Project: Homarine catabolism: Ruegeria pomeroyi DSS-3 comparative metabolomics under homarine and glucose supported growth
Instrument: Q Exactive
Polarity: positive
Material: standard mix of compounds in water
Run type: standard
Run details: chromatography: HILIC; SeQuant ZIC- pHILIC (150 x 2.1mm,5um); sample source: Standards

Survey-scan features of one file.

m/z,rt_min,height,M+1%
190.0710,11.73,5.9e5,-
73.0767,11.73,5.8e5,-
87.0923,11.73,4.2e5,-
148.0604,11.73,4.1e5,-
159.0765,11.73,4.0e5,-
98.0717,11.73,3.3e5,-
91.0508,11.73,2.3e5,-
102.0666,11.73,2.3e5,-
88.0763,11.73,2.0e5,-
230.0957,11.73,1.9e5,-
117.0661,11.73,1.8e5,-
69.0454,11.73,1.8e5,-
176.1394,11.73,1.7e5,-
122.0065,11.75,1.7e5,-
90.0555,11.83,5.8e6,4
128.0708,11.91,2.4e5,-
104.0710,11.92,2.2e7,4
86.0606,11.92,3.8e6,4
69.0342,11.92,6.4e5,5
80.0501,11.92,2.6e5,9
76.0400,11.92,1.6e5,-
87.0446,11.94,3.4e6,4
84.0450,11.95,1.9e5,-
98.0605,11.95,1.8e5,-
60.0582,11.97,2.4e5,-
162.0761,11.98,2.8e6,7
144.0656,11.98,8.3e5,8
664.1168,11.98,3.1e5,27
140.0376,12.03,1.8e6,4
162.0196,12.03,2.2e5,-
90.0555,12.06,1.7e6,-
101.0714,12.06,1.5e6,-
87.0923,12.06,1.2e6,-
73.0767,12.06,1.1e6,-
141.1135,12.06,6.8e5,-
176.1395,12.06,5.2e5,-
98.0718,12.06,4.9e5,-
75.0560,12.06,4.1e5,-
69.0455,12.06,3.7e5,-
97.9918,12.06,3.6e5,-
102.0666,12.06,3.5e5,-
97.0765,12.06,3.4e5,-
103.0870,12.06,3.0e5,-
120.0658,12.06,2.9e5,-
117.0661,12.06,2.9e5,-
159.0765,12.06,2.8e5,-
91.0508,12.06,2.8e5,-
89.0715,12.06,2.8e5,-
148.0605,12.06,2.6e5,-
90.0919,12.06,2.5e5,-
98.9846,12.06,2.3e5,-
85.0766,12.06,2.2e5,-
112.0873,12.06,2.2e5,-
111.0920,12.06,1.9e5,-
87.0559,12.06,1.9e5,-
89.0352,12.06,1.9e5,-
115.0870,12.06,1.8e5,-
76.0764,12.06,1.6e5,-
132.1020,12.06,1.6e5,-
113.0713,12.06,1.6e5,-
99.0558,12.06,1.6e5,-
176.0554,12.09,2.1e6,7
198.0374,12.09,1.1e6,9
158.0449,12.09,7.6e5,8
112.0397,12.09,1.6e5,-
560.0793,12.14,2.6e5,18
168.0292,12.15,3.5e6,7
163.0502,12.15,2.2e5,-
173.0211,12.22,3.8e5,-
98.9847,12.22,3.4e5,-
140.0108,12.22,1.6e5,-
97.9918,12.31,3.4e5,-
625.1155,12.39,5.4e5,19
608.0889,12.41,1.0e6,21
124.0065,12.45,1.9e5,-
64.0165,12.47,1.9e5,-
170.0118,12.49,6.7e5,4
239.0697,12.55,4.0e5,-
64.0165,12.55,2.2e5,-
60.0582,12.56,2.6e5,-
118.0654,12.58,4.3e5,-
147.1145,12.58,1.6e5,-
146.1175,12.59,4.1e7,8
87.0447,12.59,2.9e6,5
62.0608,12.61,8.2e5,-
406.1194,12.70,2.1e5,27
365.1055,12.73,6.4e5,14
360.1500,12.73,5.8e5,13
491.0330,12.75,1.8e5,-
428.0368,12.81,2.6e5,11
97.0289,12.86,1.6e5,-
98.9847,12.89,1.7e5,-
278.0636,12.92,2.2e5,-
60.0582,12.93,2.3e5,-
261.0371,12.93,2.3e5,-
60.0582,13.03,2.2e5,-
122.0065,13.04,2.1e5,-
118.0654,13.06,3.1e5,-
122.0065,13.15,2.3e5,-
118.0654,13.17,3.3e5,-
